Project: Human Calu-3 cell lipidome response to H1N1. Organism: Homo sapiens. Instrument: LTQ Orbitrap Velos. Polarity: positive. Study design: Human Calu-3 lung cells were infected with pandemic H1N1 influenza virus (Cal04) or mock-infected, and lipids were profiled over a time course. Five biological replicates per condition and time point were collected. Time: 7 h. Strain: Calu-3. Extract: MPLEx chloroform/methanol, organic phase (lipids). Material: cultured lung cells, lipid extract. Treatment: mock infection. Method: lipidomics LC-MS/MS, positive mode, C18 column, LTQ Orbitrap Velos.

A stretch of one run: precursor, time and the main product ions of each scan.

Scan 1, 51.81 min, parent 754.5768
Mass  height
184.0291  100
348.3632  9
381.3311  5
469.3673  7
472.3966  10
478.5503  5
571.6268  8
631.5629  9
656.5579  3
694.9246  3
711.2634  3
724.1421  11

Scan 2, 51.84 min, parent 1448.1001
Mass  height
690.6011  78
704.5704  11
758.6321  100
772.6320  14
941.6768  8
1389.1404  5

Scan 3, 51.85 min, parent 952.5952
Mass  height
253.2599  11
255.2774  12
256.2597  9
310.3015  17
341.1816  10
502.3690  8
503.2468  16
504.2375  20
526.2761  19
629.5090  12
669.1689  33
676.7831  12
696.2966  9
710.5343  9
790.9501  12
795.9872  11
831.7378  15
888.1299  17
894.2275  18
902.6305  13
934.7545  100
937.2460  11

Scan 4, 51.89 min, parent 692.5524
Mass  height
184.0259  100
185.0035  24
186.0099  13
452.3609  4

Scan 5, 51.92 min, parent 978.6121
Mass  height
259.0609  8
356.1555  39
394.2902  10
418.2679  7
593.4872  9
622.3998  12
634.1429  20
672.5982  8
718.6359  9
722.7437  17
724.0574  9
755.5640  9
778.7891  8
783.6487  11
784.6504  100
879.6510  21
891.4840  9
918.7753  20
922.4836  12
934.1266  10
942.7751  12
943.8138  16

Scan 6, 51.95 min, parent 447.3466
Mass  height
141.1036  79
286.9180  8
289.1378  100
307.1499  13
430.4333  7
431.1960  11

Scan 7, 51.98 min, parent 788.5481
Mass  height
184.0258  39
184.9858  11
186.0605  11
187.1055  3
603.5806  100
647.5293  24
690.6093  12
729.5101  23
745.5485  20

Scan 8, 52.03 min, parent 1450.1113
Mass  height
690.6188  76
691.6093  79
692.6383  22
704.6074  10
705.6459  13
706.6172  3
758.6302  81
759.6083  100
760.6172  23
772.6551  13
773.6561  17
774.6852  6
873.7393  4
874.7595  4
941.7721  7
942.8226  9
1390.1194  7

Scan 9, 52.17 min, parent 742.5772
Mass  height
183.9662  100
600.5096  4
601.5548  14
683.4320  16

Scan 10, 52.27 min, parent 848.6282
Mass  height
194.9110  5
441.3842  4
486.4452  4
488.3348  4
510.2801  5
511.3121  5
562.3744  6
572.4153  4
584.7687  6
665.4844  100
666.4465  29
667.1112  5
693.8054  5
724.8540  12
789.5806  25
790.7834  9
805.6025  8

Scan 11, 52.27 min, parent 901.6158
Mass  height
90.1191  5
91.8976  5
107.0322  5
125.0002  7
130.9954  5
168.1029  5
172.9031  5
184.0731  100
185.0761  8
217.1938  5
222.7848  5
283.0182  22
300.0141  19
337.3879  6
340.9820  5
426.4131  5
442.1664  5
442.6981  5
475.0311  5
600.0430  4
872.7197  5

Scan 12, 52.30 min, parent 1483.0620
Mass  height
575.5042  9
690.5549  18
692.6479  60
705.7721  14
716.7443  25
722.8497  14
723.9296  17
736.6311  13
748.7779  14
752.7190  14
764.7974  10
780.5555  10
790.6569  49
791.7834  100
792.5175  79
793.6613  26
794.4354  15
908.5551  9
974.9800  12
975.7271  9
1357.2219  25
1423.1511  15

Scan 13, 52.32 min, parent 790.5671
Mass  height
184.0314  100
550.3716  17
605.6216  14
649.5591  8
731.6116  4
747.5900  4

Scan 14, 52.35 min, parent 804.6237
Mass  height
184.0092  30
198.0694  12
500.3021  3
522.2986  3
563.3484  10
589.6213  9
663.3768  7
664.0601  5
681.6205  4
704.8680  5
706.5754  7
745.3898  55
746.4777  5
748.5321  13
761.4843  100
762.2876  9
781.1077  10

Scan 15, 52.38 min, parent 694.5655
Mass  height
184.0732  100
185.0768  27
186.0776  12

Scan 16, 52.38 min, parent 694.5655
Mass  height
184.0039  100
185.0560  49
186.0720  13
319.9144  3
327.1060  7
353.2374  6
354.1424  4
571.5840  8
596.4789  6
650.4894  11
651.6417  11
670.6562  5

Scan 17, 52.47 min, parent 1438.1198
Mass  height
690.6414  9
691.6643  14
692.6138  100
693.3659  4
706.6604  11
746.6334  78
747.6453  14
760.6159  15
875.7006  4
929.6667  11
1379.2158  6

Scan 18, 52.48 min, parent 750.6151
Mass  height
184.0729  100
185.0765  36
186.0773  33
187.0811  7
495.2922  3
652.4806  5

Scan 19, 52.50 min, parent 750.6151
Mass  height
184.1614  58
185.1831  100
186.1059  35
382.2715  16
464.8177  33
498.1846  17
523.3573  12
553.2754  9
577.3707  25
612.6315  38
626.7089  27
652.4857  47
691.6021  30
729.0564  20
737.2231  33
744.4017  24

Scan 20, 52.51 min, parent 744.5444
Mass  height
183.9650  100
185.0931  17
186.0032  3
601.6196  15
602.5786  25
603.5580  99
604.2971  4
645.7261  3
684.4535  7

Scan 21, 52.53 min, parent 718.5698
Mass  height
184.0652  42
185.0245  21
186.1244  13
196.2273  2
265.1840  3
268.3201  7
295.2792  9
348.2865  8
378.2827  15
379.3997  3
511.6703  3
563.8339  4
594.6632  2
609.2156  5
657.6298  7
658.5721  8
662.4641  8
673.7217  3
675.4720  7
699.6447  6
700.9320  3
718.5752  100

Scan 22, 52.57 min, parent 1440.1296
Mass  height
692.6014  93
693.6088  100
694.6058  23
706.7087  12
707.7249  13
746.6100  62
747.6222  76
748.6226  19
760.6190  13
761.6202  16
762.6499  4
876.7559  4
929.6718  7
930.6840  12
931.7166  4
1380.2236  8
1381.1948  4

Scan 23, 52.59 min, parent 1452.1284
Mass  height
692.6084  100
693.5992  99
694.6052  19
706.6208  11
707.6075  9
746.6785  5
758.6195  60
759.5909  78
760.6022  21
772.5969  14
773.6748  17
774.6616  5
875.7083  4
941.6492  7
942.6748  10
943.6709  5
1392.2357  9

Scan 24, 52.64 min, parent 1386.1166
Mass  height
692.6188  75
693.6046  100
694.5902  43
706.6343  14
707.6058  16
708.6576  7
875.6124  5
876.6504  8
877.6451  5
1327.1025  5

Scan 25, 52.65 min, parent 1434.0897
Mass  height
692.6166  84
706.6995  10
716.6283  18
717.5895  22
718.6100  15
731.6481  4
741.7313  5
742.6161  100
743.5836  6
756.7484  19
875.7557  6
899.7858  3
925.7502  7
1375.1383  5

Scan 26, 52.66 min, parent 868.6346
Mass  height
183.9923  100
304.9917  7
309.9844  6
464.4248  6
478.5207  12
490.3578  30
504.4599  19
563.5913  13
564.6630  17
584.2202  9
600.4742  6
601.6301  7
667.6901  7
683.5702  24
685.7222  11
727.6732  22
781.4965  8
808.5643  89
809.4613  29
850.6842  21
852.6145  6
860.3593  6

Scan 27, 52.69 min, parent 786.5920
Mass  height
184.0229  100
185.0042  28
186.0175  12

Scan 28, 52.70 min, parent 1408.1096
Mass  height
692.5804  100
706.7434  11
715.6189  3
716.6343  74
730.6786  12
875.7828  4
899.7010  8
1349.2549  5

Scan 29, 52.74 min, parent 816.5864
Mass  height
183.9957  100
506.4639  3
550.3400  24
675.6931  3
757.5460  23

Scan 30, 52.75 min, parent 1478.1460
Mass  height
692.6235  92
693.6104  100
694.5851  19
706.6385  12
707.6106  11
732.6160  4
746.6536  4
784.6564  61
785.6393  82
786.6302  22
798.6840  12
799.6610  16
800.6976  4
875.6565  3
876.7291  3
967.7289  6
968.7100  14
969.7249  4
1418.1301  7
1419.2625  5

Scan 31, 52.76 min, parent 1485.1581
Mass  height
692.6241  73
693.6315  25
706.6284  12
707.6154  4
792.6320  100
793.6527  45
806.6432  14
807.6755  6
875.7218  4
975.7076  7
976.7181  4
1425.1945  4
1426.1678  4

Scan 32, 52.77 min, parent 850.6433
Mass  height
183.9795  10
262.0001  23
534.3683  26
568.3334  34
586.4532  10
625.1847  23
643.5487  14
665.6152  14
666.5043  15
667.5706  42
669.2875  14
681.3009  14
752.7467  44
754.6345  23
768.5928  60
788.5062  22
791.7218  100
807.7268  23
808.7722  11
821.1914  25
832.9741  26
833.8022  42

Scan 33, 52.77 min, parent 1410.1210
Mass  height
692.6019  100
693.6344  72
694.5859  16
706.6422  11
707.6522  7
716.6096  39
717.6210  50
718.6270  50
730.6132  9
731.6364  10
732.6991  7
875.7399  7
876.7242  4
899.6907  4
900.7115  6
901.6868  4
1350.2692  5
1351.1807  6

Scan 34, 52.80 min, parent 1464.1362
Mass  height
692.5900  100
693.6993  3
706.6288  13
716.6624  12
717.6160  10
718.6234  16
746.6179  21
747.6373  17
748.7174  4
760.6996  4
772.0395  5
772.6710  75
786.6835  13
875.6820  4
929.7097  3
955.7247  8
1405.1167  5

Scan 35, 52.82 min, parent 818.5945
Mass  height
184.0332  100
185.0696  9
186.1352  5
464.4446  23
507.3616  3
508.4825  4
551.4797  6
552.4088  4
720.7388  15
759.6464  17

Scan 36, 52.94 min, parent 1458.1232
Mass  height
692.5933  100
706.5953  9
742.6932  4
766.6082  73
780.5931  14
875.6689  5
949.6439  9
1399.1171  4

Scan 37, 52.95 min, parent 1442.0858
Mass  height
692.6541  32
693.6199  100
694.6331  74
695.6730  42
696.6763  12
707.7746  8
708.6746  11
709.7692  7
721.7197  10
746.6160  16
747.6679  53
748.6699  67
749.6356  31
750.8305  14
762.7885  27
763.7716  14
877.8689  7
878.6307  7
930.7366  9
931.7607  10
1095.6042  10
1382.3317  10

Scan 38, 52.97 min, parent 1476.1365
Mass  height
692.5774  100
706.6884  11
717.6946  3
718.6110  16
758.5613  12
759.6393  4
772.6067  4
784.6366  83
798.7600  15
967.7319  11
1417.3550  7

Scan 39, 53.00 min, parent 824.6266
Mass  height
486.3563  70
544.6119  79
648.8098  20
764.8069  100
781.4386  76
792.5475  73

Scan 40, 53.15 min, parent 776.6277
Mass  height
184.0729  100
185.0769  19
186.0777  15
187.0819  4
385.2751  3
386.2767  5

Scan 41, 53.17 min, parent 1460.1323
Mass  height
692.5963  100
693.6097  96
694.6421  19
706.6128  17
707.6486  13
708.6840  4
718.6297  31
742.5977  27
743.6024  4
766.6239  60
767.6194  85
768.6533  34
780.5881  12
781.6296  16
782.6322  7
875.6638  5
876.6906  4
949.7247  6
950.7054  9
951.6876  6
1400.2401  7
1401.2010  7

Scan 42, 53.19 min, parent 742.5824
Mass  height
184.0991  40
558.5338  6
605.5554  4
682.4552  100
683.1281  12

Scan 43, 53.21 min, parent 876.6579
Mass  height
373.1911  15
519.4039  26
560.5507  19
588.3925  28
605.5084  65
689.8330  52
691.7234  100
693.7218  19
699.7679  17
718.6378  33
733.8003  22
734.7780  28
755.4905  39
775.5090  16
778.6489  18
789.7875  17
794.6216  50
795.8551  22
817.6024  67
844.7167  28
845.8022  29
859.9397  55

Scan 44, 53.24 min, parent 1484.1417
Mass  height
692.5731  46
706.6151  5
716.5970  4
717.6281  6
718.6338  100
732.6257  11
766.6090  74
767.6041  9
780.6237  11
792.6478  56
793.5146  3
806.6344  7
901.7797  4
949.7246  8
975.6699  4
1425.2623  8

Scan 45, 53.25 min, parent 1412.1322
Mass  height
692.6758  75
693.6360  88
694.6542  26
706.6912  12
707.7360  15
708.6860  4
718.6411  77
719.6423  100
720.6403  27
732.6799  11
733.6715  16
734.6824  4
875.7666  5
876.7263  8
877.7306  3
901.6914  7
902.7067  10
903.7045  4
1352.1713  9
1353.1898  6

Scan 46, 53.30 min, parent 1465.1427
Mass  height
692.5850  53
693.5768  69
694.6964  18
707.7109  9
718.6591  92
719.6210  100
720.5893  28
732.7024  9
733.6622  15
746.6384  49
747.6191  75
748.6483  26
760.7439  13
761.6721  16
772.5951  36
773.6983  51
774.6108  20
786.7476  11
787.7133  10
930.7435  10
956.7350  9
1406.0577  10

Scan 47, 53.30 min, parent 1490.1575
Mass  height
716.6466  4
717.7640  8
718.5847  100
719.5536  7
720.5954  5
732.6559  15
769.6627  4
770.6484  5
771.9167  6
772.6167  73
773.6498  4
786.6685  15
901.6603  3
955.7889  8
1431.2201  5

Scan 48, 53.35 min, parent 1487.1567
Mass  height
692.6379  6
693.6849  11
694.6426  5
718.6417  86
719.6508  47
720.6787  12
732.6589  14
733.6980  7
766.6569  6
767.7302  15
768.6927  100
769.6631  41
782.6566  15
783.6596  8
793.6589  8
794.6539  8
901.7018  5
951.7529  7
952.7509  5
1427.2059  5
1428.3064  5

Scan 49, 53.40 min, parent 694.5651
Mass  height
184.0729  100
185.0766  29
186.0773  12

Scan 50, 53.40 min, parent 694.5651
Mass  height
184.0183  100
185.0461  29
186.0336  15
570.7166  3

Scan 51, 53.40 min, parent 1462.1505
Mass  height
692.6423  27
693.6355  33
694.6969  6
718.6448  100
719.6545  44
720.6509  10
732.6780  13
733.6885  5
742.6491  27
743.6711  31
744.6548  69
757.6780  6
758.7694  11
768.6413  28
769.6652  37
770.7562  11
782.7809  5
783.6439  6
901.7664  7
927.7240  6
1402.1465  7
1403.1283  6

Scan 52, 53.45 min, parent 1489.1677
Mass  height
718.6221  44
719.6373  92
720.7249  56
721.6821  10
732.7434  9
733.6876  15
734.7587  8
744.6544  11
745.6454  5
768.6281  45
769.6456  100
770.6405  73
771.6708  18
782.6834  7
783.6382  13
784.6671  13
902.7631  8
903.7233  5
952.6863  8
953.7224  9
1429.1956  10
1430.2281  7

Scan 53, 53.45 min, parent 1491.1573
Mass  height
718.5977  85
719.5876  100
720.7042  30
722.9302  5
732.6448  9
733.7649  14
734.6599  12
745.7365  5
747.7682  5
758.6468  12
770.7010  7
771.6648  5
772.6719  57
773.7073  59
774.6099  25
786.7263  16
787.7262  10
955.7465  7
956.6945  11
1133.2322  10
1432.0499  7
1433.0391  7

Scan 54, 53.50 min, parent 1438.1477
Mass  height
718.6443  72
719.6249  100
720.6544  30
732.6223  11
733.6489  16
734.7349  6
901.7029  5
902.7167  8
903.7719  6
1379.1455  5

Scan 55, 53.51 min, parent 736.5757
Mass  height
184.0118  100
185.0013  31
186.0822  11

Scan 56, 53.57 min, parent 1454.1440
Mass  height
718.6541  88
719.6375  100
720.6329  23
732.6718  9
733.6958  10
734.6400  54
735.6241  63
736.6597  14
748.6493  11
749.6331  14
750.6772  4
902.7614  4
917.7648  8
918.6855  9
1394.1649  7
1395.2032  4

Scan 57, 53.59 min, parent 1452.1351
Mass  height
718.6440  100
732.6816  10
734.6421  60
748.6299  14
917.7494  10
1393.1920  4

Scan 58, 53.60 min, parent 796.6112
Mass  height
184.0080  100
185.0322  27
186.0441  11
753.5460  7

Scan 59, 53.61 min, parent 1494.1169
Mass  height
628.6821  4
718.7527  3
720.7051  4
734.6000  100
735.5724  13
736.4583  4
748.7401  12
758.6478  10
759.6728  12
760.6242  77
761.5234  4
768.7518  7
769.6224  13
770.6627  9
773.6373  5
774.7003  15
917.7463  8
943.7415  6
1435.1469  5

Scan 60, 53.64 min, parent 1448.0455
Mass  height
114.1305  8
167.0112  6
184.0730  100
192.0911  6
341.3340  6
381.1011  6
456.1340  6
472.4447  6
517.7795  6
661.9021  7
769.3630  6
997.1523  6
1174.6277  7
1207.5488  7
1254.2161  7
1261.8464  8
1268.5570  11
1297.2295  16
1334.7061  7

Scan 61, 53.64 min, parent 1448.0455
Mass  height
361.2867  9
364.2763  22
484.3985  4
583.6851  11
704.6916  3
706.7025  9
718.6585  9
724.5708  100
730.6680  4
744.6330  10
756.6573  3
946.7886  22

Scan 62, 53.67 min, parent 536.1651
Mass  height
147.0656  6
149.0448  69
167.0552  12
221.0842  15
223.0634  13
225.0423  5
239.0948  6
281.0509  92
299.0614  100
326.9656  7
341.0173  12
344.9762  26
359.0283  15
415.0364  54

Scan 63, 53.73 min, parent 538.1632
Mass  height
280.9933  8
282.0956  4
283.0244  11
505.1273  35
520.1330  4
521.1630  100
